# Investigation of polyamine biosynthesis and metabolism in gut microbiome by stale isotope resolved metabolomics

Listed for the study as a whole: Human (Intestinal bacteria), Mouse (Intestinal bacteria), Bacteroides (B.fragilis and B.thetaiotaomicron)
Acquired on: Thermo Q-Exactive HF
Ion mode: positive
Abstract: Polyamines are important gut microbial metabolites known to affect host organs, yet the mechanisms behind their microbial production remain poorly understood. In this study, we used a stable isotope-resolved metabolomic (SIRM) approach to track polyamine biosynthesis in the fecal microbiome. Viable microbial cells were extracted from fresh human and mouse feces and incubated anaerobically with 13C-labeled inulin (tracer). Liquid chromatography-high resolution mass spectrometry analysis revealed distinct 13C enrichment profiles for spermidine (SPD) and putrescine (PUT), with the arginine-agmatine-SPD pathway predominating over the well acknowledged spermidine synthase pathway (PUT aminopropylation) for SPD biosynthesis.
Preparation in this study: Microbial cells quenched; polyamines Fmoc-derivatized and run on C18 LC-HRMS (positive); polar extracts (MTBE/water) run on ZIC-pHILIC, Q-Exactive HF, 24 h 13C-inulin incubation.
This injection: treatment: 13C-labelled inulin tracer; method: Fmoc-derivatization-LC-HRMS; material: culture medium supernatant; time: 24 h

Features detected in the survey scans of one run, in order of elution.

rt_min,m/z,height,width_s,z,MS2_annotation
0.57,115.9642,8.1e6,1,-,
0.57,113.9638,3.9e6,2,-,
0.57,140.9511,3.5e6,1,-,
0.57,117.9596,3.4e6,1,-,
0.57,223.0633,6.9e6,8,-,
0.57,101.0600,6.7e6,1,-,
0.57,158.0027,6.4e6,5,1,
0.57,297.0821,4.6e6,8,-,
0.57,128.9508,3.5e6,6,1,
0.57,158.9611,3.4e6,6,-,
0.59,89.0602,4.0e6,8,1,
0.60,101.0600,7.2e6,2,-,
0.62,299.0613,5.4e6,7,-,
0.63,107.0494,2.0e7,8,1,
0.63,99.0808,9.7e6,8,1,
0.63,153.1272,4.5e6,8,1,
0.67,90.9771,4.0e6,1,-,
0.67,131.1623,3.3e6,8,1,
0.71,90.9771,4.6e7,2,-,
0.72,301.1405,1.0e7,13,-,
0.73,155.0676,8.4e6,13,-,
0.78,771.8525,4.0e6,9,-,
0.79,90.9771,8.7e7,2,-,
0.80,226.9511,3.5e8,9,1,
0.80,158.9639,1.0e8,9,1,
0.80,362.9256,7.1e7,9,1,
0.80,635.8782,4.1e6,9,-,
0.80,90.9770,9.3e7,2,-,
0.80,770.8493,3.1e7,9,-,
0.80,294.9385,1.7e7,12,1,
0.80,567.8911,3.9e6,9,1,
0.81,906.8238,1.8e7,9,-,
0.81,974.8111,1.2e7,9,-,
0.81,804.8429,6.5e6,9,1,
0.81,668.8684,5.1e6,9,1,
0.82,736.8556,7.2e6,9,-,
0.82,940.8175,4.5e6,9,1,
0.82,430.9131,9.3e7,9,1,
0.82,498.9005,5.0e7,9,1,
0.82,566.8878,4.4e7,9,-,
0.82,634.8749,3.8e7,9,-,
0.83,702.8621,3.9e7,9,1,
0.83,838.8365,2.8e7,9,1,
0.83,872.8302,6.0e6,8,-,
0.84,393.0823,4.9e6,13,-,
0.87,104.0708,7.5e6,4,1,
0.91,295.9725,1.3e7,3,1,
0.92,364.9938,5.0e6,3,1,
0.94,159.9979,1.3e8,12,1,
0.94,131.1623,4.2e6,12,-,
1.02,116.0343,6.0e6,5,-,
1.04,113.0347,3.7e6,4,1,
1.05,708.0320,3.9e6,8,1,
1.06,434.0153,2.3e7,8,1,
1.06,297.0066,2.1e7,11,1,
1.06,571.0240,1.4e7,9,1,
1.07,101.0600,5.7e6,10,-,
1.08,202.1798,7.0e6,5,1,4-Hydroxy-1-(2-hydroxyethyl)-2;2;6;6-tetramethylpiperidine; C11H23NO2 [M+H]+
1.09,235.1185,4.7e7,5,1,C11H15N4O2+
1.09,116.0343,2.0e7,6,1,
1.09,257.1004,6.9e6,7,1,
1.09,89.0601,3.5e6,14,-,
1.11,101.0600,5.7e6,5,-,
1.11,223.0633,6.7e6,384,-,
1.12,171.1490,1.6e7,5,1,
1.12,195.0061,9.4e6,4,1,
1.13,207.0738,5.7e6,4,1,
1.13,173.0241,4.8e7,5,1,
1.13,185.0919,2.7e7,4,1,C8H13N2O3+
1.13,133.0317,1.9e7,4,1,
1.13,151.0422,1.2e7,4,1,
1.13,156.1382,7.2e6,4,1,
1.13,212.1027,6.8e6,4,-,C9H14N3O3+
1.13,195.0763,5.4e6,4,1,
1.13,221.0893,4.9e6,5,1,
1.14,234.0846,9.6e6,5,1,C9H13N3NaO3+
1.14,254.1607,4.3e6,5,1,
1.15,199.1075,1.5e7,11,1,
1.16,86.0605,1.3e7,2,-,
1.17,170.0422,2.1e7,5,1,C5H9NNaO4+
1.17,155.0813,4.0e7,5,1,
1.18,86.0605,1.6e7,2,1,
1.20,86.0605,1.3e7,2,-,
1.21,277.1267,1.7e7,5,1,
1.21,238.1182,7.3e6,4,1,C11H16N3O3+
1.21,255.1447,4.2e6,5,1,
1.23,107.0494,1.3e7,34,-,
1.26,115.0391,2.1e7,5,1,
1.27,154.0473,2.4e7,5,1,
1.27,100.0396,7.0e6,5,1,
1.27,132.0654,4.3e6,5,1,C5H10NO3+
1.30,201.1595,3.3e6,5,1,C10H21N2O2+
1.34,157.0970,8.1e6,5,1,
1.35,101.0600,6.1e6,16,-,
1.36,169.0970,6.1e7,5,1,
1.43,273.1318,4.8e6,5,1,
1.43,251.1499,2.6e7,5,1,
1.43,264.0896,5.1e6,5,1,
1.47,144.0806,4.6e6,5,1,
1.47,118.0322,3.6e6,5,1,
1.48,100.0760,2.5e7,3,-,
1.49,187.1439,7.0e6,5,1,
1.51,107.0494,1.3e7,12,-,
1.51,100.0760,4.2e7,5,1,
1.54,99.0808,7.3e6,40,-,
1.62,299.0613,4.4e6,461,-,
1.68,99.0808,7.0e6,3,-,
1.75,201.1231,2.3e7,7,1,
1.76,101.0600,6.2e6,60,-,
1.76,104.0497,5.7e6,91,-,
1.76,89.0601,3.6e6,82,-,
1.77,107.0494,1.3e7,14,-,
1.83,195.1126,1.4e7,6,1,C10H15N2O2+
1.84,158.0027,3.4e6,134,-,
1.89,215.1387,1.3e7,7,1,C10H19N2O3+
1.94,107.0494,1.3e7,25,-,
1.94,171.1126,1.0e7,7,1,
2.02,228.1339,1.8e7,7,1,C10H18N3O3+
2.02,211.1074,1.2e7,7,1,C10H15N2O3+
2.02,250.1158,5.9e6,7,1,C10H17N3NaO3+
2.08,99.0808,7.4e6,26,-,
2.15,201.1231,3.6e6,8,-,
2.17,316.2113,5.5e6,7,1,C16H30NO5+
2.23,171.1125,7.2e6,8,1,
2.25,211.1074,5.8e6,8,1,C10H15N2O3+
2.25,228.1339,7.9e6,8,1,C10H18N3O3+
2.25,155.0813,7.3e6,8,1,C7H11N2O2+
2.25,203.0846,4.1e6,7,1,C8H15N2O2S+
2.35,99.0808,7.3e6,17,-,
2.36,242.1494,3.4e6,8,-,
2.37,201.1231,1.6e7,8,-,
2.40,276.1339,1.5e7,8,1,C14H18N3O3+
2.40,259.1073,7.5e6,8,1,
2.46,298.1158,7.2e6,11,1,
2.51,89.0601,3.3e6,1,-,
2.53,283.1048,1.2e7,8,1,
2.53,101.0600,5.9e6,8,-,
2.53,104.0497,5.8e6,19,-,
2.53,261.1230,1.3e8,9,1,cyclo(tyrosyl-prolyl); C14H16N2O3 [M+H]+
2.53,89.0601,3.6e6,9,-,
2.54,99.0807,7.2e6,3,-,
2.55,115.0391,3.7e6,3,-,
2.57,171.1125,1.4e7,8,1,
2.58,120.0389,3.4e6,9,-,
2.63,297.0820,4.2e6,361,-,
2.66,114.0915,1.3e7,10,-,
2.69,242.1495,7.2e6,8,1,
2.69,225.1229,5.4e6,8,1,C11H17N2O3+
2.73,101.0600,5.9e6,13,-,
2.73,89.0601,3.6e6,4,-,
2.74,264.1313,4.6e6,10,1,
2.79,283.1049,1.2e7,8,1,
2.79,261.1230,1.1e8,9,1,cyclo(tyrosyl-prolyl); C14H16N2O3 [M+H]+
2.82,104.0497,5.6e6,20,1,
2.83,197.1282,1.3e8,9,1,
2.84,89.0601,3.6e6,1,-,
2.95,235.1073,3.8e6,8,1,
2.96,316.2113,9.4e6,7,1,C16H30NO5+
2.97,99.0808,7.4e6,16,-,
2.97,101.0600,6.1e6,21,-,
2.97,89.0601,3.6e6,9,-,
3.01,130.0498,5.9e6,8,1,
3.06,276.1339,1.0e7,7,1,C14H18N3O3+
3.06,259.1073,5.5e6,7,1,
3.18,101.0600,6.1e6,14,-,
3.18,104.0497,5.9e6,34,-,
3.21,251.0820,5.8e6,5,1,
3.23,229.1002,7.3e7,7,1,
3.23,181.0969,8.6e6,7,1,C9H13N2O2+
3.26,172.0424,9.0e6,7,1,C7H10NO2S+
3.26,192.0145,3.7e6,8,-,
3.29,89.0601,3.5e6,22,-,
3.31,243.1335,3.2e6,7,1,C11H19N2O4+
3.36,185.1282,1.3e7,7,1,
3.40,114.0915,5.0e6,17,-,
3.41,107.0494,1.7e7,82,1,
3.43,101.0600,5.7e6,35,-,
3.44,300.2164,4.7e6,5,1,
3.50,229.1002,3.7e7,6,1,
3.50,181.0969,2.4e7,7,1,
3.57,185.1282,1.1e7,6,1,
3.63,318.1701,3.7e6,6,-,
3.63,296.1883,2.6e7,6,1,
3.63,295.1850,7.4e6,6,-,
3.63,313.2147,6.0e6,6,-,
3.64,278.1778,5.4e6,6,-,
3.65,231.1689,3.7e6,6,-,
3.66,294.1728,4.1e6,6,-,
3.71,104.0497,4.5e6,5,-,
3.75,226.0473,4.2e6,6,1,
3.75,120.0389,4.1e6,6,-,
3.79,89.0602,3.5e6,34,-,
3.79,136.0755,3.8e6,7,1,C8H10NO+
4.03,101.0600,5.5e6,5,-,
4.03,89.0601,3.5e6,10,-,
4.07,211.1438,1.2e8,8,-,
4.10,212.1470,1.5e7,8,1,
4.14,101.0600,5.5e6,13,-,
4.22,107.0494,1.4e7,155,1,
4.28,242.1535,2.2e7,5,1,C16H20NO+
